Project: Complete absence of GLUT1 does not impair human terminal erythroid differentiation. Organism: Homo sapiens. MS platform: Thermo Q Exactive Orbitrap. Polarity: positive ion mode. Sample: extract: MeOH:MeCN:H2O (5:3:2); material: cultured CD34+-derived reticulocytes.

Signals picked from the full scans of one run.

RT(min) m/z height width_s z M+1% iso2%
0.65 403.028 2.3e5 3 - - -
0.65 238.862 2.3e5 3 - - -
0.65 277.175 2.1e5 1 - - -
0.65 434.976 2.0e5 3 - - -
0.65 254.836 1.9e5 4 - - -
0.65 178.071 1.7e5 3 - - -
0.65 198.876 1.6e5 3 - - -
0.65 312.795 1.3e5 3 - - -
0.65 492.935 1.1e5 4 - - -
0.65 296.821 1.1e5 3 - - -
0.65 256.833 9.8e4 5 - - -
0.65 156.027 9.7e4 3 - - -
0.65 370.753 7.1e4 3 - - -
0.65 319.072 6.4e4 5 - - -
0.65 244.079 2.5e5 2 - - -
0.65 73.066 1.9e5 3 - - -
0.65 542.068 1.7e5 1 - - -
0.65 101.097 1.7e5 5 - - -
0.65 69.071 1.3e5 5 - - -
0.65 381.046 1.1e5 3 - - -
0.65 524.057 1.1e5 1 - - -
0.65 238.038 1.1e5 2 - - -
0.65 101.060 1.1e5 1 - - -
0.65 386.026 1.1e5 1 - - -
0.65 222.888 1.0e5 6 - - -
0.65 138.055 1.0e5 2 - - -
0.65 702.070 1.0e5 1 - - -
0.65 100.076 9.4e4 6 - - -
0.65 97.029 6.7e4 2 - - -
0.65 186.076 6.1e4 3 - - -
0.65 359.064 5.5e4 5 - - -
0.66 134.027 2.4e5 1 - - -
0.66 159.063 1.3e5 1 - - -
0.66 428.286 1.3e5 1 - - -
0.66 136.062 1.3e5 3 - - -
0.66 144.102 1.0e5 2 - - -
0.66 214.647 1.0e5 1 - - -
0.66 320.108 1.0e5 2 - - -
0.66 88.022 8.8e4 2 - - -
0.66 120.966 8.1e4 10 - - -
0.66 262.103 7.4e4 2 - - -
0.66 127.039 4.7e4 6 - - -
0.66 216.985 3.5e4 7 - - -
0.67 328.074 2.2e5 1 - - -
0.67 72.082 2.2e5 2 - - -
0.67 182.081 2.1e5 2 - - -
0.67 320.090 2.0e5 1 - - -
0.67 635.140 2.0e5 1 - - -
0.67 231.097 2.0e5 1 - - -
0.67 590.153 1.8e5 1 - - -
0.67 192.159 1.8e5 1 - - -
0.67 606.127 1.7e5 1 - - -
0.67 155.081 1.7e5 1 - - -
0.67 210.112 1.7e5 1 - - -
0.67 424.101 1.6e5 1 - - -
0.67 526.360 1.6e5 1 2 69 -
0.67 118.123 1.6e5 1 - - -
0.67 470.143 1.6e5 1 - - -
0.67 162.022 1.5e5 1 - - -
0.67 150.055 1.5e5 1 - - -
0.67 162.076 1.4e5 2 - - -
0.67 288.118 1.4e5 1 - - -
0.67 344.048 1.3e5 1 - - -
0.67 351.243 1.3e5 1 - - -
0.67 108.081 1.2e5 1 - - -
0.67 242.152 1.2e5 1 - - -
0.67 85.029 1.2e5 4 - - -
0.67 188.115 1.2e5 2 - - -
0.67 263.684 1.2e5 1 - - -
0.67 236.998 1.2e5 3 - - -
0.67 208.154 1.1e5 1 - - -
0.67 293.243 1.1e5 2 - - -
0.67 466.005 1.1e5 2 - - -
0.67 360.083 1.1e5 1 - - -
0.67 463.943 1.0e5 1 - - -
0.67 651.115 9.9e4 1 - - -
0.67 145.049 9.8e4 2 - - -
0.67 386.000 9.0e4 1 - - -
0.67 76.023 8.8e4 1 - - -
0.67 509.969 8.7e4 2 - - -
0.67 612.135 8.6e4 1 - - -
0.67 407.981 8.6e4 2 - - -
0.67 525.943 8.2e4 2 - - -
0.67 191.048 8.1e4 1 - - -
0.67 460.183 7.9e4 2 - - -
0.67 158.092 7.8e4 2 - - -
0.67 487.987 7.8e4 2 - - -
0.67 263.935 7.4e4 1 - - -
0.67 256.081 6.3e4 2 - - -
0.67 168.065 6.2e4 2 - - -
0.67 450.031 6.1e4 3 - - -
0.67 240.057 6.0e4 2 - - -
0.67 292.102 4.8e4 4 - - -
0.67 336.066 4.6e4 2 - - -
0.67 199.180 4.1e4 73 - - -
0.67 380.148 1.9e5 2 - - -
0.67 136.076 1.3e5 1 - - -
0.67 304.066 1.0e5 1 - - -
0.67 290.188 9.1e4 2 - - -
0.67 382.014 7.7e4 2 - - -
0.67 230.990 6.8e4 2 - - -
0.67 261.037 5.1e4 7 - - -
0.67 472.013 3.9e4 2 - - -
0.68 100.989 7.9e4 4 - - -
0.68 372.101 4.6e4 10 - - -
0.68 148.043 6.3e4 3 - - -
0.68 214.850 5.6e4 6 - - -
0.69 140.011 1.3e5 4 - - -
0.69 212.043 1.1e5 11 - - -
0.69 300.862 9.9e4 4 - - -
0.69 195.003 9.6e4 7 - - -
0.69 173.021 9.6e4 6 - - -
0.69 124.938 7.2e4 7 - - -
0.69 284.888 4.3e4 4 - - -
0.69 260.870 4.3e4 4 - - -
0.69 208.982 4.2e4 15 - - -
0.69 138.906 3.9e4 3 - - -
0.69 372.750 3.7e4 2 - - -
0.69 538.961 3.6e4 3 - - -
0.69 263.052 3.6e4 6 - - -
0.69 290.813 3.5e4 3 - - -
0.69 302.745 3.3e4 2 - - -
0.69 217.104 3.3e4 3 - - -
0.69 274.839 3.2e4 3 - - -
0.69 330.766 2.9e4 2 - - -
0.69 517.157 2.9e4 3 - - -
0.69 244.787 2.9e4 3 - - -
0.69 247.057 2.6e4 3 - - -
0.69 136.021 2.6e4 65 - - -
0.69 224.885 2.5e4 3 - - -
0.69 388.724 2.3e4 2 - - -
0.70 379.212 1.6e5 7 - - -
0.70 294.854 9.6e4 4 - - -
0.70 283.018 9.2e4 7 - - -
0.70 113.000 8.2e4 7 - - -
0.70 176.894 6.5e4 5 - - -
0.70 316.836 6.5e4 5 - - -
0.70 173.078 5.4e4 5 - - -
0.70 398.839 4.9e4 4 - - -
0.70 232.959 4.6e4 4 - - -
0.70 298.992 4.5e4 7 - - -
0.70 358.821 4.2e4 3 - - -
0.70 163.060 4.1e4 8 - - -
0.70 320.975 3.1e4 3 - - -
0.70 516.979 2.5e4 2 - - -
0.70 278.880 2.0e5 5 - - -
0.70 262.907 1.3e5 5 - - -
0.70 171.149 1.2e5 81 - - -
0.70 414.813 3.5e4 4 - - -
0.70 336.839 3.3e4 3 - - -
0.70 352.813 3.1e4 2 - - -
0.70 127.979 2.0e4 6 - - -
0.71 113.071 2.5e5 7 - - -
0.71 86.061 6.1e4 66 - - -
0.71 374.795 4.6e4 6 - - -
0.71 285.034 3.2e4 4 - - -
0.71 240.925 2.9e4 4 - - -
0.71 135.003 2.9e4 4 - - -
0.71 127.087 2.6e4 8 - - -
0.72 117.102 7.1e4 8 - - -
0.72 145.097 5.0e4 4 - - -
0.72 111.092 1.9e4 4 - - -
0.72 244.896 1.8e4 2 - - -
0.73 88.076 1.1e5 8 - - -
0.73 106.087 2.8e4 4 - - -
0.73 216.014 2.1e4 3 - - -
0.73 519.138 2.2e4 9 - - -
0.74 182.029 1.0e5 6 - - -
0.74 148.097 5.9e4 32 - - -
0.74 317.196 4.8e4 8 - - -
0.74 90.092 3.6e4 61 - - -
0.74 185.979 2.8e4 5 - - -
0.74 174.957 2.2e4 11 - - -
0.74 378.057 2.1e4 3 - - -
0.74 129.055 1.6e4 5 - - -
0.74 134.039 1.5e4 2 - - -
0.75 159.013 7.2e4 6 - - -
0.75 229.907 3.1e4 9 - - -
0.75 177.958 2.2e4 17 - - -
0.75 141.029 1.2e4 2 - - -
0.76 297.082 6.8e4 66 - - -
0.76 115.958 1.8e4 10 - - -
0.76 188.880 1.7e4 9 - - -
0.76 130.123 1.5e4 3 - - -
0.76 234.956 1.4e4 2 - - -
0.76 284.163 1.1e5 8 - - -
0.76 76.076 7.5e4 7 - - -
0.76 293.025 4.5e4 15 - - -
0.76 744.082 3.6e4 18 - - -
0.76 224.948 2.4e4 6 - - -
0.76 157.011 2.1e4 4 - - -
0.76 157.024 1.7e4 9 - - -
0.76 141.002 1.7e4 6 - - -
0.76 237.221 1.6e4 2 - - -
0.76 224.963 1.5e4 3 - - -
0.77 179.093 1.8e4 5 - - -
0.77 115.087 1.7e4 7 - - -
0.78 76.023 2.3e4 3 - - -
0.78 235.075 2.1e4 5 - - -
0.78 100.064 1.9e4 4 - - -
0.78 319.193 1.5e4 4 - - -
0.78 91.505 2.3e4 18 - - -
0.79 172.956 1.1e5 18 - - -
0.79 133.927 9.2e4 17 - - -
0.79 162.022 5.2e4 4 - - -
0.79 114.972 3.7e4 58 - - -
0.79 308.582 3.6e4 4 - - -
0.79 133.032 2.8e4 4 - - -
0.79 146.081 2.6e4 20 - - -
0.79 116.017 2.4e4 3 - - -
0.79 87.056 1.9e4 7 - - -
0.79 195.930 1.7e4 10 - - -
0.79 332.078 1.4e4 3 - - -
0.80 200.103 2.5e5 4 1 11 -
0.80 546.189 1.5e5 3 1 23 -
0.80 233.059 1.1e5 4 - - -
0.80 155.081 1.0e5 4 - - -
0.80 651.113 3.3e4 4 - - -
0.80 362.010 2.7e4 4 - - -
0.80 290.080 2.6e4 4 - - -
0.80 245.059 1.9e4 3 - - -
0.80 240.057 1.5e4 2 - - -
0.80 149.961 1.4e4 5 - - -
0.80 172.977 2.1e5 9 - - -
0.80 372.544 9.7e4 26 - - -
0.80 320.091 8.5e4 5 - - -
0.80 234.097 8.1e4 3 - - -
0.80 168.013 7.6e4 8 - - -
0.80 230.990 7.6e4 8 - - -
0.80 635.140 7.2e4 4 1 26 -
0.80 144.997 6.3e4 8 - - -
0.80 131.034 5.0e4 6 - - -
0.80 150.058 4.8e4 5 - - -
0.80 412.138 4.5e4 3 - - -
0.80 174.953 3.7e4 15 - - -
0.80 460.183 3.0e4 4 - - -
0.80 251.069 2.7e4 4 - - -
0.80 484.116 2.6e4 4 - - -
0.80 281.051 2.6e4 61 - - -
0.80 272.053 2.5e4 4 - - -
0.80 245.160 2.5e4 4 - - -
0.80 397.987 2.5e4 6 - - -
0.80 142.032 2.3e4 4 - - -
0.80 291.064 2.1e4 3 - - -
0.80 216.087 1.9e4 3 - - -
0.80 275.095 1.9e4 8 - - -
0.80 85.089 1.8e4 29 - - -
0.80 72.069 1.6e4 3 - - -
0.80 172.152 1.6e4 53 - - -
0.80 113.024 1.6e4 52 - - -
0.80 170.981 1.4e4 5 - - -
0.80 176.055 1.3e4 2 - - -
0.81 223.063 1.6e5 66 - - -
0.81 193.930 1.3e5 20 - - -
0.81 328.075 1.1e5 5 - - -
0.81 470.143 1.1e5 3 - - -
0.81 263.087 1.0e5 6 - - -
0.81 396.143 9.1e4 5 - - -
0.81 344.049 8.3e4 5 - - -
0.81 149.940 8.2e4 18 - - -
0.81 171.026 6.8e4 7 - - -
0.81 392.287 4.2e4 59 - - -
0.81 256.081 3.8e4 4 - - -
0.81 410.122 3.3e4 7 - - -
0.81 352.117 3.1e4 4 - - -
0.81 133.930 3.1e4 16 - - -
0.81 340.080 2.9e4 17 - - -
0.81 238.071 2.7e4 5 - - -
0.81 349.117 2.4e4 8 - - -
0.81 159.040 2.4e4 5 - - -
0.81 358.047 2.3e4 4 - - -
0.81 362.029 2.2e4 6 - - -
0.81 158.092 2.1e4 4 - - -
0.81 129.935 2.0e4 15 - - -
0.81 366.096 2.0e4 5 - - -
0.81 126.987 2.0e4 6 - - -
0.81 598.131 1.8e4 3 - - -
0.81 388.109 1.8e4 3 - - -
0.81 144.102 1.7e4 52 - - -
0.81 275.567 1.7e4 4 - - -
0.81 288.082 1.7e4 2 - - -
0.81 334.043 1.6e4 2 - - -
0.81 169.086 1.4e4 3 - - -
0.81 93.602 1.4e4 4 - - -
0.81 111.044 1.3e4 4 - - -
0.82 582.157 4.2e4 5 - - -
0.82 136.931 3.3e4 17 - - -
0.82 151.937 2.7e4 14 - - -
0.82 154.982 2.7e4 7 - - -
0.82 174.991 1.9e4 5 - - -
0.82 203.183 2.7e4 5 - - -
0.82 99.014 2.5e4 8 - - -
0.82 113.035 1.7e4 8 - - -
0.82 137.096 1.5e4 54 - - -
0.83 159.083 1.2e4 10 - - -
0.84 172.992 2.7e4 8 - - -
0.84 139.002 7.6e4 9 - - -
0.85 344.091 2.2e5 8 1 17 -
0.85 210.061 1.5e5 9 - - -
0.85 129.018 1.2e5 10 - - -
0.85 175.024 9.6e4 8 - - -
0.85 193.034 6.8e4 10 - - -
0.85 313.064 6.3e4 8 - - -
0.85 356.076 5.9e4 17 - - -
0.85 147.029 5.7e4 10 - - -
0.85 111.008 5.7e4 9 - - -
0.85 446.084 3.2e4 8 - - -
0.85 157.013 3.0e4 11 - - -
0.85 158.045 2.4e4 10 - - -
0.85 211.940 2.1e4 21 - - -
0.85 291.951 2.0e4 12 - - -
0.85 242.982 1.8e4 13 - - -
0.85 148.932 1.8e4 20 - - -
0.85 89.003 1.5e4 4 - - -
0.85 282.930 1.5e4 4 - - -
0.85 170.081 1.3e4 9 - - -
0.85 219.966 1.2e4 5 - - -
0.86 291.082 8.1e4 8 - - -
0.86 140.995 4.5e4 56 - - -
0.86 112.972 1.8e4 12 - - -
0.86 121.101 1.6e4 51 - - -
0.86 185.042 1.4e4 4 - - -
0.86 68.998 1.1e4 3 - - -
0.87 158.977 1.5e4 8 - - -
0.87 287.980 2.3e4 11 - - -
0.90 123.044 5.6e4 10 - - -
0.90 288.118 5.2e4 8 - - -
0.90 109.065 1.1e4 6 - - -
0.91 182.081 1.5e5 8 1 11 -
0.91 136.076 8.1e4 8 - - -
0.91 165.055 6.7e4 8 - - -
0.91 130.982 6.0e4 10 - - -
0.91 279.159 5.5e4 66 - - -
0.91 147.044 2.0e4 7 - - -
0.91 210.933 1.9e4 29 - - -
0.91 179.990 1.7e4 34 - - -
0.91 242.158 1.3e5 17 - - -
0.91 153.998 1.1e5 9 - - -
0.91 275.106 7.8e4 65 1 22 -
0.91 187.000 6.8e4 55 - - -
0.91 97.969 4.2e4 56 - - -
0.91 213.123 3.8e4 9 - - -
0.91 155.974 3.8e4 52 - - -
0.91 73.029 2.8e4 10 - - -
0.91 238.107 2.5e4 16 - - -
0.91 373.046 2.4e4 13 - - -
0.91 154.942 2.2e4 23 - - -
0.91 401.060 2.1e4 15 - - -
0.91 156.042 2.0e4 19 - - -
0.91 225.060 1.9e4 57 - - -
0.91 389.111 1.8e4 54 - - -
0.91 215.912 1.8e4 17 - - -
0.91 159.006 1.8e4 50 - - -
0.91 610.183 1.6e4 49 - - -
0.91 238.927 1.5e4 21 - - -
0.91 145.104 1.5e4 53 - - -
0.91 437.133 1.5e4 2 - - -
0.91 152.002 1.5e4 6 - - -
0.91 267.156 1.4e4 4 - - -
0.91 143.070 1.4e4 52 - - -
0.91 293.174 1.4e4 49 - - -
0.91 758.220 1.4e4 7 - - -
0.91 167.013 1.2e4 3 - - -
0.91 152.047 1.2e4 4 - - -
0.91 115.087 1.2e4 3 - - -
0.91 141.983 1.2e4 6 - - -
0.91 197.060 1.2e4 48 - - -
0.91 206.067 1.1e4 48 - - -
0.92 366.040 7.0e4 18 - - -
0.92 139.963 4.7e4 53 - - -
0.92 336.104 2.1e4 4 - - -
0.92 142.959 1.8e4 51 - - -
0.92 259.064 1.5e4 8 - - -
0.92 113.096 1.5e4 53 - - -
0.92 130.123 1.2e4 47 - - -
0.93 416.999 1.3e4 7 - - -
0.93 377.996 1.1e4 9 - - -
0.93 85.040 1.1e4 4 - - -
0.94 122.060 1.1e4 17 - - -
0.94 286.055 2.5e5 11 - - -
0.94 194.045 1.1e5 10 - - -
0.94 240.050 4.3e4 10 - - -
0.94 388.114 2.9e4 6 - - -
0.94 411.972 2.9e4 13 - - -
0.94 268.045 1.9e4 9 - - -
0.94 436.342 1.8e4 23 - - -
0.94 660.172 1.4e4 6 - - -
0.94 174.040 1.3e4 6 - - -
0.94 161.096 9.8e3 2 - - -
0.95 666.131 1.8e4 7 - - -
0.96 70.013 1.9e5 57 - - -
0.96 99.014 4.4e4 8 - - -
0.96 128.071 1.8e4 58 - - -
0.96 188.502 1.7e4 10 - - -
0.96 388.022 1.7e4 15 - - -
0.96 156.029 1.4e4 8 - - -
0.96 128.971 1.4e4 48 - - -
0.97 375.996 4.2e4 11 - - -
0.97 166.050 2.7e4 9 - - -
0.97 101.024 2.4e4 12 - - -
